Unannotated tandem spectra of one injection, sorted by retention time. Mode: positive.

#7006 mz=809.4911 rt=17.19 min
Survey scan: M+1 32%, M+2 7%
(128.0992,68)
(152.9826,72)
(236.0044,72)
(380.3176,87)
(465.8175,79)
(697.0675,100)

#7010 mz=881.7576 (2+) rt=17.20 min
(69.0697,41)
(81.0697,75)
(83.0855,48)
(85.1010,49)
(95.0855,85)
(580.5249,49)
(581.5314,50)
(582.5273,69)
(599.4946,49)
(881.7495,100)

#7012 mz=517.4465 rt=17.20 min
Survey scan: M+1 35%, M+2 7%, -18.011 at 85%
(91.9968,100)
(203.8428,93)
(298.1746,100)
(313.9490,95)

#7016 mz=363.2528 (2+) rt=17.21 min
(57.0700,79)
(149.0231,100)

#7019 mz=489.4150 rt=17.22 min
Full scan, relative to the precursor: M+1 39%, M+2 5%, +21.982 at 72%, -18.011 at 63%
(77.6484,43)
(83.4324,46)
(91.9916,100)
(104.5227,44)
(227.9380,54)
(425.4960,60)
(486.6318,66)

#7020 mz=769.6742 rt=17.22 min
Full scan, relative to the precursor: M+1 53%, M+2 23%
(197.0117,24)
(213.0077,40)
(214.9856,23)
(229.0007,100)
(450.4832,23)
(508.0502,24)
(518.9344,27)
(570.8104,25)
(748.8810,25)
(769.6643,50)

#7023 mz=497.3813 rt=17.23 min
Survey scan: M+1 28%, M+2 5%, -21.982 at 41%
(99.0455,45)
(149.9473,36)
(222.9583,40)
(300.2363,40)
(356.6787,44)
(497.3756,100)

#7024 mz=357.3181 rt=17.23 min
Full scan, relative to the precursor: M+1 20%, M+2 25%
(61.0104,7)
(77.0053,18)
(79.0209,8)
(95.0157,100)
(105.0363,7)
(209.0788,7)

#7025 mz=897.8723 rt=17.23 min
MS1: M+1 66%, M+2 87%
(124.8796,87)
(272.7227,100)
(311.3270,90)
(325.3721,85)
(367.9124,88)
(388.6833,81)
(396.7210,87)
(699.7630,92)
(765.3366,96)

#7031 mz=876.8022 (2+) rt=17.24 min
(67.0540,14)
(69.0698,28)
(81.0697,28)
(83.0853,30)
(95.0855,33)
(97.1010,16)
(109.1013,21)
(265.2517,24)
(577.5186,100)
(603.5367,43)

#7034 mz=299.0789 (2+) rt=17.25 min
(283.0487,10)
(285.0276,21)
(301.0586,100)

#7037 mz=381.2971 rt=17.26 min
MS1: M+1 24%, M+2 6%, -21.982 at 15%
(95.9087,26)
(102.9709,24)
(123.1162,26)
(167.0125,24)
(167.7974,28)
(229.0009,26)
(271.9441,26)
(276.0471,24)
(381.2963,100)

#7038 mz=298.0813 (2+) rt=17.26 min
(282.0502,11)
(284.0302,15)
(300.0616,100)

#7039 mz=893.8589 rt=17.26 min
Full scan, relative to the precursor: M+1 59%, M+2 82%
(86.1144,42)
(92.9003,38)
(356.3904,48)
(409.9199,48)
(484.3957,53)
(594.5738,100)
(597.2946,47)

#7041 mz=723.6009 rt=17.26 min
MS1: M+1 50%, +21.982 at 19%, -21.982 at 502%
(53.9039,11)
(58.0236,10)
(153.1068,14)
(201.9986,13)
(723.6019,100)

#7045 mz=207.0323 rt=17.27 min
(60.0557,87)
(64.9051,36)
(64.9773,43)
(95.0856,37)
(131.8617,43)
(133.1013,53)
(137.0959,41)
(176.9847,44)
(207.0320,100)

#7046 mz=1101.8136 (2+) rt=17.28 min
(225.0426,33)
(268.9759,18)
(285.0091,82)
(299.0609,59)
(355.0691,86)
(356.0691,35)
(357.0708,19)
(359.0272,100)
(360.0276,24)
(955.4246,18)

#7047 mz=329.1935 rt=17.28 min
(84.0870,5)
(91.9972,11)
(98.9839,100)
(123.0408,12)
(129.1578,7)
(137.0562,8)
(164.9200,11)
(183.0632,14)
(255.1199,14)
(329.1967,9)

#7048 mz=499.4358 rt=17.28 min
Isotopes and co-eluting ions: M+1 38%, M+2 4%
(153.0031,18)
(155.0183,23)
(171.0136,100)
(223.1187,5)
(239.1123,15)
(391.3053,9)

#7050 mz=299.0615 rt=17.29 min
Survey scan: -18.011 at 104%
(73.0467,9)
(91.9978,11)
(93.0541,7)
(135.0025,17)
(144.1755,7)
(267.0153,10)
(268.9970,15)
(283.0478,57)
(285.0276,100)
(299.0609,29)

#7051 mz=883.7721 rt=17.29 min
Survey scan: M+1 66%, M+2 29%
(85.1012,20)
(95.0855,22)
(144.1656,22)
(149.1308,22)
(439.7413,22)
(599.5014,22)
(609.3730,23)
(781.3256,22)
(784.3746,22)
(883.7791,100)

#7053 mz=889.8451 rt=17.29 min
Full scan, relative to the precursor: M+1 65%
(81.0699,57)
(91.9912,92)
(95.0854,51)
(109.1006,65)
(121.1008,57)
(211.0000,47)
(215.8434,51)
(590.5651,100)
(609.8647,52)
(699.6942,52)

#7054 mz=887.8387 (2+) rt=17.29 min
(81.0698,39)
(83.0855,38)
(95.0854,41)
(121.1019,30)
(184.0757,26)
(301.8402,29)
(497.3281,29)
(588.5526,100)
(608.8613,33)
(651.9720,29)

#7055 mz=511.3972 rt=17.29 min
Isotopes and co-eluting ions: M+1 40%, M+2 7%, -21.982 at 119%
(74.4422,93)
(131.1537,98)
(140.8700,95)
(248.2698,100)

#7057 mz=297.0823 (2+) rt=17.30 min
(281.0501,9)
(283.0298,19)
(299.0609,100)

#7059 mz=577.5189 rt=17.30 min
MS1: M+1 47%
(57.0699,57)
(67.0545,34)
(83.0855,44)
(91.9910,34)
(95.0855,95)
(97.1016,42)
(109.1011,63)
(216.9963,38)
(519.7565,33)
(577.5139,100)

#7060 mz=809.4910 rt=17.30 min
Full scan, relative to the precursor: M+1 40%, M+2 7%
(107.9900,84)
(198.0236,83)
(251.8359,81)
(271.8551,80)
(280.9376,92)
(682.6528,91)
(696.2667,100)

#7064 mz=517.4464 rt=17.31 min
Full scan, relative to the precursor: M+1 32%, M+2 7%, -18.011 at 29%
(109.1017,100)
(267.9923,95)
(272.0863,95)
(276.2963,99)
(303.1414,97)

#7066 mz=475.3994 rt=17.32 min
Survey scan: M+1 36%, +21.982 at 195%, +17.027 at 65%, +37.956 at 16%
(64.9774,92)
(91.9915,82)
(131.0903,46)
(131.1017,54)
(155.0194,56)
(171.0140,100)
(228.9834,85)
(294.6897,54)

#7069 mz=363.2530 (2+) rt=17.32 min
(57.0700,86)
(149.0230,100)

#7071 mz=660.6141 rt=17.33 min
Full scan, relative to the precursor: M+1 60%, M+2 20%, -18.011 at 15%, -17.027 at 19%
(96.0516,7)
(141.0179,6)
(153.0031,18)
(155.0187,23)
(171.0136,100)
(190.8631,7)
(219.0788,6)
(391.3060,35)
(436.7163,8)
(643.5806,14)

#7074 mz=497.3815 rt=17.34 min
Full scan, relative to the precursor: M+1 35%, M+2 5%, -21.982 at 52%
(58.0600,36)
(88.9878,40)
(91.9978,45)
(102.9950,47)
(256.8537,45)
(272.0435,43)
(382.0364,47)
(497.3794,100)

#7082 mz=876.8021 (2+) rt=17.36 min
(71.0855,21)
(81.0697,35)
(83.0853,29)
(91.9913,36)
(95.0854,36)
(97.1009,28)
(109.1010,35)
(577.5200,100)
(603.5311,42)
(778.3111,20)

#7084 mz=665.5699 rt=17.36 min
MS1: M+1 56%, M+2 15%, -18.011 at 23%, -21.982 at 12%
(53.9660,28)
(100.1122,71)
(121.0991,43)
(128.9526,32)
(173.9198,35)
(174.1432,38)
(381.3840,81)
(383.3991,100)
(647.6381,77)
(665.5641,64)

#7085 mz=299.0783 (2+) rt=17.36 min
(283.0485,10)
(285.0273,20)
(301.0586,100)

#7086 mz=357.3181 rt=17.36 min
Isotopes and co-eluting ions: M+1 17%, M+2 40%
(62.9818,4)
(75.0259,5)
(77.0051,20)
(84.0907,4)
(85.0182,5)
(95.0157,100)
(117.0728,6)
(123.0412,5)
(209.0782,6)
(272.0704,5)

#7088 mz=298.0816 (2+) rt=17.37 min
(282.0511,9)
(284.0300,19)
(300.0616,100)

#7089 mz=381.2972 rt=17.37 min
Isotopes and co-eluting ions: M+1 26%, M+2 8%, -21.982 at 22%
(62.9816,27)
(91.9916,57)
(117.0599,24)
(134.8305,23)
(381.2964,100)

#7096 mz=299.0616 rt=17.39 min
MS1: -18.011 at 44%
(62.9819,11)
(73.0467,13)
(91.0572,14)
(91.9911,6)
(135.0023,11)
(267.0163,10)
(268.9959,21)
(283.0479,47)
(285.0273,100)
(299.0619,27)

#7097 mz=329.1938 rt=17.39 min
(88.8837,7)
(98.9840,100)
(123.0412,14)
(164.9199,30)
(183.0620,14)
(197.0802,10)
(214.8556,9)
(219.0240,7)
(255.1195,14)
(329.1980,9)

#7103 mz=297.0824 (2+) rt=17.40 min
(281.0502,9)
(283.0297,20)
(299.0609,100)

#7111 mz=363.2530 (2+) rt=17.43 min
(57.0700,99)
(104.9921,4)
(149.0231,100)

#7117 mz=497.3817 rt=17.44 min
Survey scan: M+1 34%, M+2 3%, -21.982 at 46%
(50.0685,32)
(95.0594,36)
(356.2342,63)
(497.3803,100)

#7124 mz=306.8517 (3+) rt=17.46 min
(164.9201,100)
(306.8509,20)

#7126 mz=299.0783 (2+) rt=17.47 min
(283.0472,9)
(285.0274,22)
(301.0586,100)

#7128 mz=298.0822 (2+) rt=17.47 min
(282.0506,10)
(284.0303,19)
(300.0617,100)

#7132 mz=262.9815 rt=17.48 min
(227.3178,95)
(228.0557,100)
(236.3693,91)
(237.1936,97)

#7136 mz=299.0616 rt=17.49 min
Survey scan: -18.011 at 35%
(91.0573,13)
(176.8419,6)
(184.9921,6)
(227.0402,6)
(267.0159,8)
(268.9958,24)
(283.0487,44)
(285.0276,100)
(286.3365,6)
(299.0606,21)

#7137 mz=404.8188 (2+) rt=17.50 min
(164.9202,100)
(284.8691,15)
(306.8508,15)

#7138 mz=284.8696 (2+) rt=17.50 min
(164.9201,100)

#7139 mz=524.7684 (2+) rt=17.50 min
(164.9202,88)
(284.8691,55)
(306.8511,100)
(404.8188,6)
(426.7996,5)

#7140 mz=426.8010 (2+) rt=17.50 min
(85.5970,4)
(103.3646,5)
(164.9202,92)
(229.3632,4)
(275.0933,5)
(306.8512,100)
(355.5910,4)

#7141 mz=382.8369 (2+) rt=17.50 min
(142.9377,6)
(164.9202,100)
(284.8692,18)

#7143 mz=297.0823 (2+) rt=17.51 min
(281.0501,10)
(283.0298,19)
(299.0609,100)

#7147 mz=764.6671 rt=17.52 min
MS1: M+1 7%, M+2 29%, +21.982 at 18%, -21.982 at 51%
(164.9203,16)
(232.1662,4)
(254.1484,4)
(284.8669,6)
(306.8512,100)
(426.8007,48)
(448.7831,25)
(475.3727,5)
(546.7480,8)
(612.5159,5)

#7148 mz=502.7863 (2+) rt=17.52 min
(164.9202,100)
(284.8691,58)
(306.8511,35)

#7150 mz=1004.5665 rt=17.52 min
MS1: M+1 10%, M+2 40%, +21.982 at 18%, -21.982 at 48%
(131.1486,11)
(285.1789,13)
(356.0803,12)
(448.7812,54)
(568.7302,38)
(577.1259,13)
(590.7107,100)
(647.9237,12)
(688.6804,27)
(710.6554,27)

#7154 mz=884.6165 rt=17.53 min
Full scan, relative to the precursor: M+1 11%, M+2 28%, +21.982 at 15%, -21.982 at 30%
(91.9908,35)
(306.8500,71)
(347.7430,23)
(399.1831,23)
(426.7996,47)
(448.7804,100)
(473.7262,24)
(568.7275,52)
(741.5299,27)
(813.4162,24)

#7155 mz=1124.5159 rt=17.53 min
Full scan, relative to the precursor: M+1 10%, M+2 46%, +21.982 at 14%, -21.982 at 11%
(98.1001,8)
(115.0036,9)
(271.8240,11)
(349.9044,9)
(448.7819,23)
(590.7128,100)
(710.6609,57)
(732.6421,20)
(873.7744,9)
(1091.2026,9)

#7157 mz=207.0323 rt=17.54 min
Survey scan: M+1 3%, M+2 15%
(55.0229,42)
(60.0613,46)
(74.0964,71)
(149.0238,61)
(207.0319,100)

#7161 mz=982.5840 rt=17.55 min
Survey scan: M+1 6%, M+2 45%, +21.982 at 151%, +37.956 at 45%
(178.8339,25)
(272.3084,25)
(306.8523,73)
(356.1731,28)
(438.8266,26)
(448.7810,100)
(546.7494,50)
(568.7321,86)
(582.1493,30)
(590.7103,51)

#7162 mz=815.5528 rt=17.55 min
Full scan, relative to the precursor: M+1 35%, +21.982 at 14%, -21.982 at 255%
(57.0697,25)
(67.0541,43)
(89.1009,27)
(109.1014,29)
(184.0731,26)
(211.0080,100)
(341.3014,31)
(565.6112,32)
(589.5635,32)
(707.0677,31)

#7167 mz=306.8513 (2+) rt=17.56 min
(164.9203,100)
(306.8509,7)

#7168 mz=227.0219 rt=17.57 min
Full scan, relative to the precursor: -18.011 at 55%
(69.0698,51)
(93.0699,56)
(95.0850,42)
(123.0803,100)
(158.8561,43)
(161.9584,41)
(169.0853,48)

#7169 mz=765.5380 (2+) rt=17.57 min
(57.0702,20)
(71.0853,23)
(83.0854,24)
(95.0856,35)
(97.1012,26)
(142.9383,36)
(164.9202,43)
(306.8504,57)
(426.8002,29)
(577.5172,100)

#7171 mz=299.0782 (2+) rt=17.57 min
(268.9958,5)
(283.0480,11)
(285.0276,20)
(301.0585,100)

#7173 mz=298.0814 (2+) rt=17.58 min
(282.0510,9)
(284.0303,17)
(300.0616,100)

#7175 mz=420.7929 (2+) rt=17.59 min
(87.5052,4)
(103.1982,5)
(105.3864,4)
(164.9202,24)
(174.6138,5)
(180.8944,100)
(300.8430,15)
(316.7006,5)
(322.8260,13)
(405.6568,5)

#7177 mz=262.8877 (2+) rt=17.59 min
(142.9384,50)
(164.9203,100)

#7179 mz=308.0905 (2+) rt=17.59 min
(76.0214,100)
(84.0442,26)
(116.0161,15)
(130.0498,25)
(142.0321,8)
(144.0113,23)
(151.0444,8)
(162.0216,83)
(179.0487,50)
(233.0592,18)

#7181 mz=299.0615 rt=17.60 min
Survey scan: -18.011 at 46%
(53.9468,5)
(73.0468,11)
(79.8856,5)
(91.0572,11)
(227.0387,13)
(267.0190,12)
(268.9961,23)
(283.0491,54)
(285.0275,100)
(299.0609,27)

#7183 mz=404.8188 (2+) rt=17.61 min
(164.9202,100)
(284.8693,17)
(306.8509,15)

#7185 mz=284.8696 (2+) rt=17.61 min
(164.9203,100)

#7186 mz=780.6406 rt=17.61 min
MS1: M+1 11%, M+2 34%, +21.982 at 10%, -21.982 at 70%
(215.1388,26)
(229.1758,22)
(273.0453,24)
(306.8515,62)
(322.8247,100)
(426.7987,27)
(442.7742,61)
(505.6137,27)
(592.5391,34)
(698.3216,27)

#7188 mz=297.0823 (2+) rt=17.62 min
(281.0503,9)
(283.0299,20)
(299.0611,100)

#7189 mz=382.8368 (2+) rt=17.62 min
(142.9384,7)
(164.9203,100)
(284.8693,12)

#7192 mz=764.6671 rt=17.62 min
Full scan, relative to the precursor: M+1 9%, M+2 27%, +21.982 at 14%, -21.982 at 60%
(91.9979,4)
(142.9385,11)
(164.9205,15)
(284.8698,5)
(306.8512,100)
(426.8000,38)
(448.7813,26)
(546.7480,8)
(568.7269,6)
(696.5129,4)

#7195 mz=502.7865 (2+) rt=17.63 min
(164.9202,100)
(284.8694,60)
(306.8510,37)

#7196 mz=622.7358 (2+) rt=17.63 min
(164.9202,46)
(284.8695,64)
(306.8511,100)
(404.8177,20)
(426.7982,18)

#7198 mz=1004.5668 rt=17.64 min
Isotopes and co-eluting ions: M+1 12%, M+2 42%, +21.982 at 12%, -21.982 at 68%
(123.1511,11)
(249.8949,11)
(290.9398,11)
(306.8504,14)
(448.7836,100)
(568.7292,35)
(590.7119,73)
(688.6737,27)
(710.6544,21)
(856.7327,13)

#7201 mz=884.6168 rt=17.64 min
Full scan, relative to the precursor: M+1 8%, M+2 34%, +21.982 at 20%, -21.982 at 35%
(120.8446,20)
(164.9211,26)
(247.1801,26)
(284.1509,22)
(306.8510,69)
(326.8462,21)
(407.4294,24)
(448.7818,100)
(568.7300,36)

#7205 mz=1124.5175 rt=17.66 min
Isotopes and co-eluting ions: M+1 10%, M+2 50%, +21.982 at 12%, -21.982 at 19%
(86.0957,13)
(91.9914,22)
(210.1952,13)
(252.8772,13)
(448.7816,18)
(590.7122,100)
(617.0115,13)
(710.6608,82)
(732.6458,26)
(1001.5692,18)

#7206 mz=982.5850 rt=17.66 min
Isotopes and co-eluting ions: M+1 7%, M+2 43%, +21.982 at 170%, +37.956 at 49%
(89.1245,23)
(89.9627,19)
(306.8527,29)
(426.7980,23)
(448.7837,100)
(568.6441,24)
(568.7336,61)
(590.7086,49)
(688.6813,42)
(949.9213,21)

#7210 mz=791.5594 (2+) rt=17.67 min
(57.0701,38)
(69.0698,35)
(71.0853,33)
(81.0698,41)
(85.1011,38)
(95.0853,57)
(109.1012,68)
(603.5303,78)
(605.5490,62)
(606.5460,100)

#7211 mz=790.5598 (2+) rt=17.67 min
(57.0700,18)
(71.0855,22)
(81.0697,28)
(83.0853,18)
(85.1008,16)
(91.9908,17)
(95.0853,27)
(109.1008,21)
(483.7960,17)
(605.5508,100)

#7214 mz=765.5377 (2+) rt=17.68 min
(71.0854,24)
(81.0698,35)
(83.0853,28)
(85.1010,21)
(95.0856,37)
(142.9387,19)
(306.8507,68)
(426.7989,20)
(577.5135,100)
(678.7299,20)

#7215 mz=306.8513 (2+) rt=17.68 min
(76.0390,7)
(130.0498,6)
(164.9203,100)
(199.0719,5)
(306.8513,7)

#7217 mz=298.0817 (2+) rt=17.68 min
(267.9985,4)
(282.0507,9)
(284.0303,17)
(300.0616,100)

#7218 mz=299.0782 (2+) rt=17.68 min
(283.0486,12)
(285.0280,20)
(301.0587,100)

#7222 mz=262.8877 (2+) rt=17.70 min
(142.9383,51)
(164.9202,100)

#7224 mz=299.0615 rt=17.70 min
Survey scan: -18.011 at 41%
(52.0050,5)
(74.9022,5)
(91.0573,12)
(103.1418,5)
(167.9582,6)
(227.0390,6)
(268.9973,11)
(283.0492,45)
(285.0275,100)
(299.0602,29)

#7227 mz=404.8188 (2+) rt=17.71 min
(164.9203,100)
(284.8691,18)
(306.8512,17)

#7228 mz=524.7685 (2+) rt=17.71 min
(164.9202,90)
(284.8694,52)
(306.8510,100)

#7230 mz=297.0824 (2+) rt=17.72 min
(281.0501,9)
(283.0298,20)
(299.0610,100)

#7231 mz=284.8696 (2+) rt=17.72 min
(164.9203,100)

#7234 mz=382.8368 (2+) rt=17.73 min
(142.9384,6)
(164.9202,100)
(284.8693,16)

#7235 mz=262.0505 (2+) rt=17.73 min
(60.0809,10)
(77.5430,4)
(86.0962,48)
(128.0707,4)
(182.0826,4)
(202.9768,100)
(244.0390,27)
(262.0501,83)

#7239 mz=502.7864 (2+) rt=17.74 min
(164.9201,100)
(284.8690,61)
(306.8512,38)

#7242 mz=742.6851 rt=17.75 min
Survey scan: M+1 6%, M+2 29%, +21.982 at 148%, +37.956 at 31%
(164.9204,13)
(229.8629,7)
(284.8691,23)
(306.8508,100)
(327.2845,6)
(404.8181,11)
(425.4566,6)
(426.8006,47)
(642.8050,6)
(698.6735,6)

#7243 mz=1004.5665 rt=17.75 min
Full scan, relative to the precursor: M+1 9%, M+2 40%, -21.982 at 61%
(83.9935,17)
(230.9752,20)
(235.9767,18)
(448.7812,85)
(568.7307,40)
(590.7134,100)
(697.8041,21)
(710.6616,39)
(973.7384,25)

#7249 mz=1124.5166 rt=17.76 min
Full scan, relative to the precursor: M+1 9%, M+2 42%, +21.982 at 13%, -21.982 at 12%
(441.9117,12)
(448.7802,22)
(590.7112,100)
(698.0513,14)
(710.6579,50)
(732.6376,15)
(830.6110,18)

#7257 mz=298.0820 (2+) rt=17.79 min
(282.0505,9)
(284.0303,18)
(300.0615,100)

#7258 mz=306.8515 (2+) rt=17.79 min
(130.0496,4)
(164.9202,100)
(306.8503,9)

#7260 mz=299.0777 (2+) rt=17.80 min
(283.0477,10)
(285.0274,19)
(301.0585,100)

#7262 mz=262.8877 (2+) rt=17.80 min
(142.9382,50)
(164.9202,100)

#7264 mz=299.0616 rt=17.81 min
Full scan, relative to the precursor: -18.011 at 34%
(73.0467,9)
(91.0571,18)
(160.9563,7)
(267.0167,11)
(268.9970,21)
(277.3488,7)
(283.0486,48)
(284.0302,8)
(285.0273,100)
(299.0619,50)

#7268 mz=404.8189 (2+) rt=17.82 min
(164.9202,100)
(284.8692,20)
(306.8510,17)

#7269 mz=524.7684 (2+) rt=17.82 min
(164.9202,93)
(284.8691,55)
(306.8511,100)
(404.8155,5)
(426.7981,5)

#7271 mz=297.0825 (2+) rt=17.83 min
(281.0502,9)
(283.0298,20)
(299.0610,100)

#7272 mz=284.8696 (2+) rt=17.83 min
(164.9202,100)

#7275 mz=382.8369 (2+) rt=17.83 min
(142.9384,8)
(164.9201,100)
(284.8693,17)

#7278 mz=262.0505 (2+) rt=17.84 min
(60.0809,12)
(86.0963,50)
(128.0705,5)
(202.9768,100)
(244.0389,19)
(262.0500,84)

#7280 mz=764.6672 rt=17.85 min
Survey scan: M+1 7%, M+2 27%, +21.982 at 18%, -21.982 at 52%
(100.0567,7)
(111.9157,6)
(164.9212,8)
(306.8510,100)
(426.7976,36)
(448.7811,28)
(546.7502,12)
(745.3384,7)

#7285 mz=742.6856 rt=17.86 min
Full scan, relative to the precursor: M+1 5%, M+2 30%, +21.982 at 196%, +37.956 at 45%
(59.9626,8)
(164.9202,16)
(274.8993,9)
(284.8689,32)
(306.8503,100)
(326.1960,10)
(404.8207,11)
(426.7996,57)
(484.7642,11)
(505.4229,11)

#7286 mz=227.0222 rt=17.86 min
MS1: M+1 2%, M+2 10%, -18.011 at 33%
(85.2607,65)
(117.4789,66)
(119.2129,70)
(155.5613,78)
(169.6977,65)
(170.0530,100)
(173.3068,78)
(185.2299,71)
(186.6406,66)
(195.0873,63)

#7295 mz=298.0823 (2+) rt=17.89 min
(282.0505,8)
(284.0302,20)
(300.0617,100)

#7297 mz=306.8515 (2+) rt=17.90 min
(164.9202,100)
(306.8516,10)

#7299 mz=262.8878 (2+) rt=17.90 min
(142.9383,45)
(164.9202,100)

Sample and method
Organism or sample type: Homo sapiens
MS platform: Thermo Q Exactive Orbitrap
Preparation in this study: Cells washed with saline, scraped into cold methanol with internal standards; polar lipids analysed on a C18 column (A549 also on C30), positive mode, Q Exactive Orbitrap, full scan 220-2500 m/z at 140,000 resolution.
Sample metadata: treatment: 13C3 serine tracer; material: lung cancer cells; method: reversed phase C18, positive mode; time: 24 hours; genotype: wild type; strain: A549
Data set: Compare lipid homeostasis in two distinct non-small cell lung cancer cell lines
